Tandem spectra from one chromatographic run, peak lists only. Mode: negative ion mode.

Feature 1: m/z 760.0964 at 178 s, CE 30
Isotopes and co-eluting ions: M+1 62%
mz <- c(362.013, 406.001, 407.007, 408.017, 553.067, 598.064, 760.101)
rel_int <- c(471, 343, 946, 436, 674, 999, 567)

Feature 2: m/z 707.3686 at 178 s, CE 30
mz <- c(173.045, 179.035, 191.056, 191.140, 191.149, 353.089)
rel_int <- c(96, 73, 999, 21, 27, 316)

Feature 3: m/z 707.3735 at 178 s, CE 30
mz <- c(173.045, 179.035, 191.056, 191.140, 191.149, 353.088)
rel_int <- c(107, 73, 999, 26, 24, 347)

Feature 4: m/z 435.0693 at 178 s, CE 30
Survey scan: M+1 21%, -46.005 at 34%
mz <- c(173.044, 191.056, 301.671)
rel_int <- c(92, 999, 29)

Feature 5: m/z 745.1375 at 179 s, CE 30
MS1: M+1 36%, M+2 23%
mz <- c(191.055, 375.070, 391.010, 391.045)
rel_int <- c(100, 125, 80, 999)

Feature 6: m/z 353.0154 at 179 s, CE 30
mz <- c(127.040, 135.045, 161.024, 173.045, 179.035, 191.056)
rel_int <- c(38, 85, 22, 68, 33, 999)

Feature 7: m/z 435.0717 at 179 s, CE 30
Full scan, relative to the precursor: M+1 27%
mz <- c(191.056, 245.803)
rel_int <- c(999, 24)

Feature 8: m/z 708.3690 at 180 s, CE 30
mz <- c(173.045, 174.050, 179.034, 180.040, 191.056, 192.059, 353.089, 354.091)
rel_int <- c(122, 35, 70, 26, 999, 274, 224, 172)

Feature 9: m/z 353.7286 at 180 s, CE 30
mz <- c(127.039, 135.045, 136.048, 173.045, 174.049, 179.034, 191.056, 191.147, 192.059)
rel_int <- c(43, 93, 74, 45, 42, 35, 999, 29, 716)

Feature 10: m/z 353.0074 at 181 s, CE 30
mz <- c(127.039, 135.045, 173.045, 179.035, 191.056)
rel_int <- c(36, 85, 58, 30, 999)

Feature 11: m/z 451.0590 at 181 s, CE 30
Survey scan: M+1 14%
mz <- c(179.035, 191.056)
rel_int <- c(51, 999)

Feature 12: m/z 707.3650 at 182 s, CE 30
mz <- c(173.045, 179.035, 191.056, 191.152, 353.088)
rel_int <- c(109, 85, 999, 20, 322)

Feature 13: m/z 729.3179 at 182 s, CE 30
mz <- c(191.056, 375.070, 567.136)
rel_int <- c(34, 999, 22)

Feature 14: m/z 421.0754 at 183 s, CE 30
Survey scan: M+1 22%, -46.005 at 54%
mz <- c(135.045, 157.026, 161.024, 173.042, 179.034, 191.055, 201.016, 213.037, 243.031, 375.070, 375.172, 375.439)
rel_int <- c(189, 60, 223, 42, 421, 126, 420, 28, 31, 999, 29, 21)

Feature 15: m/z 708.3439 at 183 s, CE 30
mz <- c(173.045, 174.048, 179.035, 180.038, 191.056, 192.059, 353.089, 354.092)
rel_int <- c(108, 29, 83, 34, 999, 288, 261, 274)

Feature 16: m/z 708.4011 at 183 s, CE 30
mz <- c(173.045, 174.049, 179.035, 180.037, 191.056, 191.134, 191.148, 192.060, 353.088, 354.092)
rel_int <- c(123, 27, 80, 21, 999, 25, 24, 314, 223, 182)

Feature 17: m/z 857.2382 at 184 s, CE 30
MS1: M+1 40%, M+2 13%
mz <- c(173.044, 179.035, 191.056, 298.304, 341.088, 353.087, 383.098, 485.132, 503.139)
rel_int <- c(53, 29, 474, 29, 304, 466, 999, 131, 95)

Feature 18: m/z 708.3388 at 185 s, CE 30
mz <- c(173.045, 174.049, 179.035, 180.038, 191.056, 191.140, 191.147, 192.059, 353.088, 354.092)
rel_int <- c(89, 27, 67, 28, 999, 26, 24, 298, 229, 224)

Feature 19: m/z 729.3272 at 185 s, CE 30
mz <- c(191.056, 375.070, 375.201, 567.134)
rel_int <- c(25, 999, 22, 26)

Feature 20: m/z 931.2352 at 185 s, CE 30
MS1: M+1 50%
mz <- c(289.071, 407.078, 425.089, 451.105, 577.136)
rel_int <- c(262, 368, 999, 155, 847)

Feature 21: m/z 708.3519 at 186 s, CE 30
mz <- c(173.045, 174.049, 179.035, 180.038, 191.056, 191.150, 192.059, 353.088, 354.091)
rel_int <- c(112, 28, 92, 37, 999, 21, 274, 238, 229)

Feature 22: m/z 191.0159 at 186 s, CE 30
mz <- c(108.022, 109.028, 127.039, 139.895)
rel_int <- c(304, 408, 999, 125)

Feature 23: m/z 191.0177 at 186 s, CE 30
mz <- c(108.021, 109.029)
rel_int <- c(507, 999)

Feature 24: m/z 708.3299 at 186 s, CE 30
mz <- c(173.045, 174.048, 179.035, 180.038, 191.056, 191.138, 191.150, 192.059, 353.088, 354.092)
rel_int <- c(101, 30, 65, 25, 999, 31, 24, 285, 246, 239)

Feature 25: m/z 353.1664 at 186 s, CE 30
mz <- c(127.039, 135.045, 161.024, 173.045, 179.035, 191.056)
rel_int <- c(34, 93, 22, 59, 32, 999)

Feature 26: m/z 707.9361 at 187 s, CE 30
mz <- c(173.045, 174.048, 179.035, 180.038, 191.056, 191.138, 191.149, 192.059, 353.088, 354.092)
rel_int <- c(118, 34, 78, 32, 999, 27, 22, 294, 250, 248)

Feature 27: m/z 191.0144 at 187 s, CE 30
mz <- c(108.021, 109.029, 111.044)
rel_int <- c(999, 840, 630)

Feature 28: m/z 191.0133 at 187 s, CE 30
mz <- c(108.021, 109.030, 127.040)
rel_int <- c(999, 761, 343)

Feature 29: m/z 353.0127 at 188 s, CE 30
mz <- c(127.040, 135.045, 173.045, 179.035, 191.056)
rel_int <- c(36, 103, 62, 34, 999)

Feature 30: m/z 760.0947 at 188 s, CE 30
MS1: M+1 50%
mz <- c(362.009, 406.002, 407.007, 408.016, 425.020, 553.065, 598.064, 760.100)
rel_int <- c(283, 109, 760, 683, 283, 666, 999, 653)

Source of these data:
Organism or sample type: Ipomoea batatas
Acquired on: Shimadzu LCMS-9030
Preparation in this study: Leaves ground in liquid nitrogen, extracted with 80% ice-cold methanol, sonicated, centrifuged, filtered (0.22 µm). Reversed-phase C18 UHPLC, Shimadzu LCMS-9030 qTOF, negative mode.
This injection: extract: 80% methanol; strain: Bellevue; method: reversed-phase C18, negative mode, Shimadzu LCMS-9030 qTOF; material: leaves; sample source: leaves Biological Replication
Project: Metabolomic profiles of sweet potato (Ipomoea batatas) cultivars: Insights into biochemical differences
